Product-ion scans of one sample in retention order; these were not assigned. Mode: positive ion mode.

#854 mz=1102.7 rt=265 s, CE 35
strong (>30%): 647.3 665.3 666.3 1084.7
medium (5-30%): 485.3 486.2 504.3 607.4 648.3 891.7 892.5 971.4 1044.4 1083.6

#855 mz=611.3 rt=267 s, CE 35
strong (>30%): 397.3 398.3 448.2 449.2 578.3
medium (5-30%): 195.1 196.1 366.3 369.2 399.3 436.2 437.2 450.2 579.4

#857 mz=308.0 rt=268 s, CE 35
strong (>30%): 202.0 244.1 266.0 280.0
medium (5-30%): 175.0 208.2 209.1 245.0
weak (<5%): 180.2 216.1 238.1

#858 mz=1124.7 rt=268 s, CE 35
strong (>30%): 1065.6 1066.6
medium (5-30%): 995.7 1105.7 1106.6
weak (<5%): 994.5 1038.6 1062.7 1096.6

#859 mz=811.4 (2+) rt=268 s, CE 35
strong (>30%): 680.1 736.7
medium (5-30%): 666.2 681.0 722.7 737.5 788.2 793.6 801.8 1065.5 1066.5 1164.5 1165.6 1221.6

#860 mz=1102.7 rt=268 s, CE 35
strong (>30%): 665.2 666.3 1084.7
medium (5-30%): 339.1 485.3 486.3 607.1 647.3 648.4 892.4 971.5 1043.6 1044.4 1083.7

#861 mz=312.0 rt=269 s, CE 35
strong (>30%): 246.1 269.9 284.0
medium (5-30%): 177.1 204.0 206.1 210.1 211.1 245.1 247.1 248.0 283.0
weak (<5%): 209.1 269.1

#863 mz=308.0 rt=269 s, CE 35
strong (>30%): 244.1 266.0 280.0
medium (5-30%): 175.1 202.0 208.1 209.2 245.1
weak (<5%): 180.1 223.0 237.9

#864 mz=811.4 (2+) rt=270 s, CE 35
strong (>30%): 680.3 736.8 737.5 1165.6
medium (5-30%): 666.3 681.0 722.8 728.6 788.3 788.9 793.7 1066.5 1164.7 1222.6

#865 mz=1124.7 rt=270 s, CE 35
strong (>30%): 1065.7 1066.7
medium (5-30%): 995.6 1105.8 1106.7
weak (<5%): 863.7 994.5 1038.6 1096.6

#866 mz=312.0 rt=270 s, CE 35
strong (>30%): 246.1 248.1 270.0 284.0
medium (5-30%): 177.0 204.0 206.0 210.1 211.2 247.1 249.1 282.9
weak (<5%): 245.2 269.2

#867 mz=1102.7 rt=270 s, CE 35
strong (>30%): 647.3 665.3 666.3
medium (5-30%): 339.2 485.3 486.2 607.2 648.4 891.4 892.4 1043.3 1044.3 1083.7 1084.7

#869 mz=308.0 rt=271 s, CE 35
strong (>30%): 244.0 265.9 280.0
medium (5-30%): 175.0 202.1 208.1 209.2 245.1
weak (<5%): 180.2 223.1 238.0

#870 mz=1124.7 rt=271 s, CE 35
strong (>30%): 1065.6 1066.6
medium (5-30%): 994.5 995.7 1105.7 1106.6
weak (<5%): 864.5 1037.6 1038.6 1067.6 1095.7 1096.7

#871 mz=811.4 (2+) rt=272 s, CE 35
strong (>30%): 680.5 736.7
medium (5-30%): 666.2 679.7 722.8 727.6 737.5 788.2 788.9 793.7 1065.6 1164.5 1165.5 1222.5

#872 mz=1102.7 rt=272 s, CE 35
strong (>30%): 647.3 665.3 666.3
medium (5-30%): 485.2 486.3 607.4 608.5 648.3 892.5 893.4 1043.5 1044.5 1083.8 1084.7

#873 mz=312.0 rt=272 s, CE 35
strong (>30%): 246.0 248.1 270.0 284.0
medium (5-30%): 177.0 204.0 206.0 211.2 247.1 282.9
weak (<5%): 209.1 210.2 249.0 269.1

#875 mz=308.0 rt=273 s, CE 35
strong (>30%): 244.0 265.9 280.0
medium (5-30%): 175.0 202.0 208.1 209.1 245.1
weak (<5%): 180.1 222.9 238.0

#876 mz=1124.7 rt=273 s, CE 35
strong (>30%): 1065.7 1066.6
medium (5-30%): 994.6 995.6 1105.6 1106.6
weak (<5%): 864.5 898.6 1037.7 1038.6 1095.6 1096.7

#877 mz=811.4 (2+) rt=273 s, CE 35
strong (>30%): 680.1 736.6
medium (5-30%): 665.9 666.6 681.0 722.6 737.5 788.1 789.1 793.2 1065.5 1164.5 1165.6 1221.6

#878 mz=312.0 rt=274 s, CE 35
strong (>30%): 246.1 248.1 270.0 284.0
medium (5-30%): 177.1 204.0 206.0 210.1 211.1 245.3 247.1 269.2 283.0
weak (<5%): 249.1

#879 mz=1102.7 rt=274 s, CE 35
strong (>30%): 647.3 665.2 666.3 1084.6
medium (5-30%): 485.3 486.3 607.3 608.3 648.3 892.4 971.5 1043.5 1044.5 1083.7

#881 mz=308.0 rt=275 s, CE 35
strong (>30%): 244.0 265.9 280.0
medium (5-30%): 175.1 202.1 208.1 209.1 245.1
weak (<5%): 180.1 216.1 223.0 238.0

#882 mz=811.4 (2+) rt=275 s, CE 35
strong (>30%): 679.8 680.5 736.3 737.0
medium (5-30%): 666.0 722.6 787.9 788.6 793.1 794.0 1065.4 1164.5 1165.6 1221.6

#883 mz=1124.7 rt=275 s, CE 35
strong (>30%): 1065.6 1066.6
medium (5-30%): 995.6 1105.7 1106.7
weak (<5%): 994.6 1037.8 1038.8 1067.6 1095.6 1096.7

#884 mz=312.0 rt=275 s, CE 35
strong (>30%): 246.1 248.0 270.0 284.0
medium (5-30%): 177.0 204.0 206.1 210.1 211.1 245.1 247.1 269.1 283.1
weak (<5%): 249.0

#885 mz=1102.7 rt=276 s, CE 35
strong (>30%): 485.2 647.2 665.3 666.3 1084.7
medium (5-30%): 339.2 486.2 504.3 607.3 648.3 892.4 1043.4 1044.5 1083.6

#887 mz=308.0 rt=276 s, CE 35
strong (>30%): 202.1 244.0 266.0 280.0
medium (5-30%): 174.9 208.1 209.0 245.1
weak (<5%): 180.1 216.0 222.9 237.9

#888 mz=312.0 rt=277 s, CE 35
strong (>30%): 246.0 269.9 284.1
medium (5-30%): 204.0 206.1 210.1 211.1 247.0 248.0 283.3
weak (<5%): 177.1 208.1 242.1 249.1

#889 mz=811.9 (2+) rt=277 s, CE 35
strong (>30%): 680.1 680.8 736.7 737.5
medium (5-30%): 666.7 681.5 722.9 723.6 788.7 794.0 1066.5 1164.7 1165.6 1166.5

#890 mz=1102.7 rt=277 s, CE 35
strong (>30%): 665.2 666.3 1084.6
medium (5-30%): 339.1 485.3 486.3 607.2 608.2 647.3 648.3 893.4 1043.5 1044.4 1083.5

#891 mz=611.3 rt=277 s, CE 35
strong (>30%): 397.2 398.2 448.2 449.2
medium (5-30%): 195.1 196.1 366.2 369.2 399.2 436.3 437.2 450.2 578.2 579.2

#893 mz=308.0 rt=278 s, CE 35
strong (>30%): 244.1 265.9 280.1
medium (5-30%): 175.1 202.1 208.2 209.1 245.1
weak (<5%): 180.1 223.1 238.0

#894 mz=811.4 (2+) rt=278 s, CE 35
strong (>30%): 680.2 736.7
medium (5-30%): 666.6 681.1 723.0 728.0 737.5 788.2 789.0 793.5 1065.6 1066.5 1164.5 1165.5

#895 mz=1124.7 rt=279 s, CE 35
strong (>30%): 1065.6 1066.6
medium (5-30%): 994.6 995.6 1105.8 1106.7
weak (<5%): 863.5 1037.6 1038.7 1095.6 1096.7

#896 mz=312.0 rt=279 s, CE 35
strong (>30%): 246.1 269.9 283.9
medium (5-30%): 177.0 204.0 206.1 211.1 247.1 248.1
weak (<5%): 179.1 210.1 242.0 249.1

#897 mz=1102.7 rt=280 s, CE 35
strong (>30%): 647.3 665.3 666.4 1084.6
medium (5-30%): 339.3 485.3 486.2 504.3 648.3 892.3 893.3 1043.6 1044.5 1083.7

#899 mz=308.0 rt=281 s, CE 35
strong (>30%): 202.0 244.0 265.9 280.0
medium (5-30%): 175.1 208.1 209.1 245.1
weak (<5%): 180.2 238.1

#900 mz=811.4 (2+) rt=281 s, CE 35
strong (>30%): 680.1 736.6
medium (5-30%): 666.2 681.1 722.7 737.4 787.9 788.6 793.1 794.0 1065.5 1164.6 1165.6 1221.6

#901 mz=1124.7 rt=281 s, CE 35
strong (>30%): 1065.7 1066.6
medium (5-30%): 994.5 995.6 1105.6 1106.6
weak (<5%): 864.5 1037.6 1038.6 1067.5 1095.7 1096.6

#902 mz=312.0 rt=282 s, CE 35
strong (>30%): 246.0 248.0 269.9 284.0
medium (5-30%): 177.0 204.0 206.0 210.1 211.2 247.1 269.1 283.2
weak (<5%): 242.1 249.1

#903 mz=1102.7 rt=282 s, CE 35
strong (>30%): 665.2 666.4 1044.2 1084.5
medium (5-30%): 485.2 486.3 608.3 647.3 648.4 892.4 893.3 971.7 989.3 1083.9

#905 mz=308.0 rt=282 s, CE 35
strong (>30%): 244.1 266.0 280.0
medium (5-30%): 175.1 202.1 208.1 209.1 245.1
weak (<5%): 180.1 216.1 238.0

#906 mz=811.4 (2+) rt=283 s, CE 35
strong (>30%): 680.1 737.1
medium (5-30%): 666.3 680.9 722.7 728.1 736.4 788.3 789.0 793.7 1066.6 1164.5 1165.5 1222.6

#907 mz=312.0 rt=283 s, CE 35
strong (>30%): 246.1 248.0 269.9 284.1
medium (5-30%): 177.1 203.9 206.1 210.2 211.2 247.1 283.2
weak (<5%): 209.1 245.2 249.1

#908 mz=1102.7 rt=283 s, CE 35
strong (>30%): 665.2 666.2 1084.6
medium (5-30%): 485.3 486.3 607.5 647.2 648.4 891.4 892.3 1043.4 1044.5 1074.5 1083.5

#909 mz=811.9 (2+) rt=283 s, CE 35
strong (>30%): 680.5 736.7 737.4 788.6
medium (5-30%): 666.9 681.4 722.9 723.7 738.1 794.1 1164.5 1165.6 1166.6 1223.6

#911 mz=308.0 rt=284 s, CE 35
strong (>30%): 244.0 266.0 280.0
medium (5-30%): 175.0 202.0 208.1 209.2 245.1
weak (<5%): 180.2 216.1 223.0 238.0

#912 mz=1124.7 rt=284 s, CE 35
strong (>30%): 1065.7 1066.6
medium (5-30%): 994.6 995.6 1105.6 1106.6
weak (<5%): 864.5 1037.8 1038.7 1095.6 1096.7

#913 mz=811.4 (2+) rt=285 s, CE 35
strong (>30%): 680.1 736.7 737.5
medium (5-30%): 666.1 680.9 722.7 788.2 789.2 1065.4 1164.4 1165.6 1221.7 1222.6
weak (<5%): 793.9

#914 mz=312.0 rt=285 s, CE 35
strong (>30%): 246.0 269.9 284.0
medium (5-30%): 204.0 206.0 210.2 247.1 248.0
weak (<5%): 177.1 179.2 209.2 211.0 242.1 249.1

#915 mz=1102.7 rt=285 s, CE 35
strong (>30%): 665.3 666.2 1084.5
medium (5-30%): 339.2 485.3 486.3 607.3 647.3 648.3 892.2 893.2 971.5 1043.8 1044.5

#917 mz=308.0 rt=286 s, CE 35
strong (>30%): 202.0 244.1 265.9 280.0
medium (5-30%): 175.0 208.2 209.2 245.2
weak (<5%): 180.1 223.1 238.0

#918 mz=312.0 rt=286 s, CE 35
strong (>30%): 246.0 248.0 270.0 284.0
medium (5-30%): 177.1 203.9 206.1 210.1 211.1 247.1 269.1 283.1
weak (<5%): 242.1 249.0

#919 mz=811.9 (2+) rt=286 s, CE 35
strong (>30%): 680.2 737.0
medium (5-30%): 666.2 667.0 681.0 722.8 723.6 728.2 737.9 788.6 794.1 1164.7 1165.5 1166.5

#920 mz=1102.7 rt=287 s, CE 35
strong (>30%): 665.2 666.3 1084.5
medium (5-30%): 339.0 485.3 486.3 607.2 647.3 648.3 892.3 971.4 1043.4 1044.5 1083.5

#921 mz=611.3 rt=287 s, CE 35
strong (>30%): 397.2 398.2 448.2 449.2 578.3
medium (5-30%): 195.1 196.2 366.2 369.2 399.3 436.2 437.2 450.3 579.3

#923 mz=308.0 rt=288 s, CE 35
strong (>30%): 244.0 266.0 280.0
medium (5-30%): 175.1 202.0 208.2 209.2 245.1
weak (<5%): 180.2 216.1 223.1 237.9

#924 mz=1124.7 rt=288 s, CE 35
strong (>30%): 1065.6 1066.6
medium (5-30%): 994.5 995.5 1105.6 1106.6
weak (<5%): 898.6 1038.6 1062.6 1095.7 1096.7

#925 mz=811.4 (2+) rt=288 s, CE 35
strong (>30%): 736.6
medium (5-30%): 666.1 679.9 680.5 722.3 723.1 737.4 788.1 793.2 1065.5 1164.5 1165.5 1221.6
weak (<5%): 994.4

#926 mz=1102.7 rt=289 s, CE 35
strong (>30%): 665.3 666.3
medium (5-30%): 339.3 485.3 486.2 607.3 647.3 648.3 891.3 892.3 1043.4 1044.5 1083.5 1084.6

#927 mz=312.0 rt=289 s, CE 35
strong (>30%): 246.0 269.9 283.9
medium (5-30%): 177.1 204.0 206.0 210.1 211.0 247.1 248.1
weak (<5%): 208.1 209.1 249.1 269.1

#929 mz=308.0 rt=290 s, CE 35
strong (>30%): 244.1 266.0 280.0
medium (5-30%): 175.1 202.0 208.2 209.1 245.0
weak (<5%): 180.1 223.0 238.1

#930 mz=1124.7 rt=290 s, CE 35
strong (>30%): 1065.7 1066.6
medium (5-30%): 995.6 1105.8 1106.6
weak (<5%): 864.6 994.7 1038.6 1067.6 1096.7

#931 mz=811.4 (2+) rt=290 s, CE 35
strong (>30%): 680.2 736.7
medium (5-30%): 666.2 680.9 722.8 737.5 788.6 793.2 794.1 1066.6 1164.5 1165.6 1166.6 1222.5

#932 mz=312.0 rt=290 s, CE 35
strong (>30%): 246.1 270.0 284.1
medium (5-30%): 177.0 204.0 206.0 210.1 211.1 245.2 247.2 248.1 269.1 283.1
weak (<5%): 209.2

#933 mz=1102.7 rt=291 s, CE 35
strong (>30%): 665.2 666.2
medium (5-30%): 485.3 486.3 607.4 647.3 648.3 892.3 893.4 971.5 1043.4 1044.4 1083.6 1084.6

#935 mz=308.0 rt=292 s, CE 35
strong (>30%): 244.1 265.9 280.0
medium (5-30%): 175.1 202.1 208.1 209.1 245.1
weak (<5%): 180.1 216.1 238.0

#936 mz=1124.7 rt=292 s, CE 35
strong (>30%): 1065.8 1066.7
medium (5-30%): 995.6 1105.7 1106.6
weak (<5%): 864.5 994.5 1038.6 1096.6

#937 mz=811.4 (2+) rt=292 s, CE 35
strong (>30%): 680.2 736.9
medium (5-30%): 666.2 681.0 722.7 788.3 793.6 1065.5 1066.5 1164.6 1165.5 1222.5
weak (<5%): 737.9 1221.7

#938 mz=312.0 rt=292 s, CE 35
strong (>30%): 246.0 270.0 284.0
medium (5-30%): 177.1 204.1 206.1 210.1 211.1 247.1 248.0 283.1
weak (<5%): 203.5 242.0 249.0

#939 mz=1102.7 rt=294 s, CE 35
strong (>30%): 665.3 666.2
medium (5-30%): 339.2 485.3 486.3 607.2 647.2 648.3 891.5 892.4 1043.4 1044.4 1083.6 1084.5

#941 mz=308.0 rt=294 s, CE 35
strong (>30%): 244.0 265.9 280.1
medium (5-30%): 175.1 202.1 208.1 209.1 245.1
weak (<5%): 180.2 222.9 238.0

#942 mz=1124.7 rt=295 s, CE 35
strong (>30%): 1065.7 1066.6
medium (5-30%): 994.6 995.7 1105.6 1106.7
weak (<5%): 863.5 1037.6 1038.6 1095.7 1096.6

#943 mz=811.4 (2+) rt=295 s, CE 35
strong (>30%): 680.2 736.7
medium (5-30%): 666.2 681.0 722.7 737.5 788.2 789.1 793.7 1066.5 1164.5 1165.5 1166.6 1222.7

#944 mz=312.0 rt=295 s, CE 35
strong (>30%): 246.0 269.9 283.9
medium (5-30%): 176.9 204.0 206.0 247.0 248.1
weak (<5%): 179.0 209.1 210.1 211.2 245.2 249.1

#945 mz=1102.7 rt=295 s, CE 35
strong (>30%): 647.3 665.2 666.3
medium (5-30%): 339.3 485.3 486.3 607.3 648.3 891.4 892.4 1043.4 1044.4 1083.7 1084.6

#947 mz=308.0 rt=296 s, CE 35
strong (>30%): 244.1 266.0 280.0
medium (5-30%): 175.1 202.1 208.1 209.1 245.1
weak (<5%): 180.1 216.0 223.0 238.0

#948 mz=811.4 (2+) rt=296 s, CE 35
strong (>30%): 680.2 736.8 737.5
medium (5-30%): 666.5 681.0 722.9 788.3 789.1 794.0 1066.6 1164.5 1165.5 1166.6 1222.8

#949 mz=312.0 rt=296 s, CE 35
strong (>30%): 246.1 269.9 283.9
medium (5-30%): 204.0 206.1 210.0 211.1 247.1 248.0
weak (<5%): 177.1 179.1 209.0 245.3 249.1

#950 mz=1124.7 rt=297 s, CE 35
strong (>30%): 1065.7 1066.6
medium (5-30%): 994.6 995.6 1105.7 1106.6
weak (<5%): 863.5 1037.6 1038.6 1067.5 1095.6 1096.8

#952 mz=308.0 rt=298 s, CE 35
strong (>30%): 244.0 265.9 280.1
medium (5-30%): 175.0 202.0 208.1 209.1 245.1
weak (<5%): 180.1 216.1 223.1 237.9

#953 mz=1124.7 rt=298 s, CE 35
strong (>30%): 1065.6 1066.6
medium (5-30%): 994.6 995.6 1105.7 1106.6
weak (<5%): 863.5 1037.6 1038.7 1095.6 1096.7

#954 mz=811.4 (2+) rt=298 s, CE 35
strong (>30%): 680.1 736.7
medium (5-30%): 665.8 666.5 681.0 722.7 737.5 788.0 788.6 793.9 1066.5 1164.5 1165.6
weak (<5%): 801.8

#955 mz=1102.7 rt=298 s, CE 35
strong (>30%): 647.3 648.3 665.3 666.3 1084.5
medium (5-30%): 339.2 485.2 486.2 607.3 608.3 892.5 893.4 1044.5 1083.6

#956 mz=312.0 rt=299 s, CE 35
strong (>30%): 246.0 270.0 284.0
medium (5-30%): 204.0 206.1 210.1 211.1 247.1 248.1
weak (<5%): 177.1 178.9 208.1 209.1 249.1

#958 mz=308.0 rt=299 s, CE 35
strong (>30%): 244.1 265.9 280.0
medium (5-30%): 175.0 202.1 208.1 209.1 245.1
weak (<5%): 180.2 223.0 238.1

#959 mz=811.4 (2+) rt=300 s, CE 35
strong (>30%): 680.1 736.6
medium (5-30%): 666.1 681.0 722.4 723.1 737.5 788.1 793.6 1065.5 1164.5 1165.5 1221.6 1222.6

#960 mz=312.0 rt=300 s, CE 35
strong (>30%): 246.1 248.0 270.0 284.0
medium (5-30%): 177.0 204.1 205.9 210.1 211.1 247.0 283.1
weak (<5%): 241.9 249.1 269.0

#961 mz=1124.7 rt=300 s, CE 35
strong (>30%): 1065.8 1066.6
medium (5-30%): 995.7 1105.8 1106.7
weak (<5%): 864.4 994.7 1038.7 1067.5 1096.7

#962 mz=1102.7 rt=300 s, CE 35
strong (>30%): 665.2 666.4
medium (5-30%): 339.1 485.3 486.3 607.3 647.2 648.4 891.4 892.4 1043.4 1044.5 1083.6 1084.6

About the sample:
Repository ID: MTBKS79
